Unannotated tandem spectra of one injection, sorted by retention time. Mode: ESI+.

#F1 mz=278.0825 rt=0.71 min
#M/Z  int
150.0555  45
173.0697  36
182.0788  23
188.0546  17
204.0860  50
216.0915  17
232.0802  100
233.0847  23
260.0771  22
261.0757  33

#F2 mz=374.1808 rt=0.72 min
#M/Z  int
120.0799  62
121.0839  27
131.0706  8
166.0854  100
209.1022  22
215.1335  11
249.9783  10
272.1172  9
355.1482  12
372.0799  9

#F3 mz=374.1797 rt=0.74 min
#M/Z  int
120.0804  68
121.0828  5
129.0644  6
166.0850  100
167.0915  9
184.1182  4
209.1020  11
328.1555  6
372.0852  5
372.1277  5

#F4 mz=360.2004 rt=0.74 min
#M/Z  int
120.0779  27
166.0860  100
167.0818  12
177.1181  8
184.1175  8
195.1216  72
224.1402  12
246.0599  11
247.0971  8
358.1799  9

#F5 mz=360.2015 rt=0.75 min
#M/Z  int
89.0589  15
120.0814  74
131.0476  13
166.0844  100
167.0981  12
195.1213  72
196.1289  12
212.0989  9
296.1418  9
358.1710  14

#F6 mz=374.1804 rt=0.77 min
#M/Z  int
86.0950  7
120.0792  57
138.0892  7
149.0573  11
166.0855  100
167.0868  6
298.1096  6
309.1438  7
339.1379  9
355.1267  9

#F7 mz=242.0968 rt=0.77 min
#M/Z  int
84.0765  5
161.0295  5
177.1081  7
207.1091  6
223.0687  6
224.0934  9
225.1168  6
235.2580  7
237.0295  7
242.0984  100

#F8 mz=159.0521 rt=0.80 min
#M/Z  int
86.0602  40
98.0601  4
100.0750  100
104.0715  11
106.9913  6
112.0732  5
116.0667  5
130.0310  4
140.0711  5
142.0889  8

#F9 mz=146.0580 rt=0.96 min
#M/Z  int
87.0461  7
91.0552  5
105.0419  5
128.0482  17
133.0179  9
134.0361  14
135.0259  7
135.0465  8
146.0580  100

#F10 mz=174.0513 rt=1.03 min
#M/Z  int
81.0319  100
130.9118  42
140.0352  78
140.0647  42
143.9771  64
162.0327  40
162.0879  46
165.0474  68
165.1124  66
174.0477  46

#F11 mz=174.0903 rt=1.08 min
#M/Z  int
85.0269  4
86.0605  3
123.0406  4
126.0855  3
129.9999  5
137.9972  6
140.0315  3
156.0116  7
158.0808  3
174.0886  100

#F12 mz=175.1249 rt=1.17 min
#M/Z  int
108.0436  51
114.0620  100
116.0704  43
136.0497  47
137.9994  94
144.0778  76
152.0848  65
156.0110  69
160.0408  63
163.0453  57

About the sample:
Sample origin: Homo sapiens
Mass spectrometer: maXis
Study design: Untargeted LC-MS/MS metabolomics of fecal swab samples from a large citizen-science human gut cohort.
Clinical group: unhealthy (not otherwise specified)
Material: feces
Extract: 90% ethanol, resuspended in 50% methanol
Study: AmericanGut3K dataset
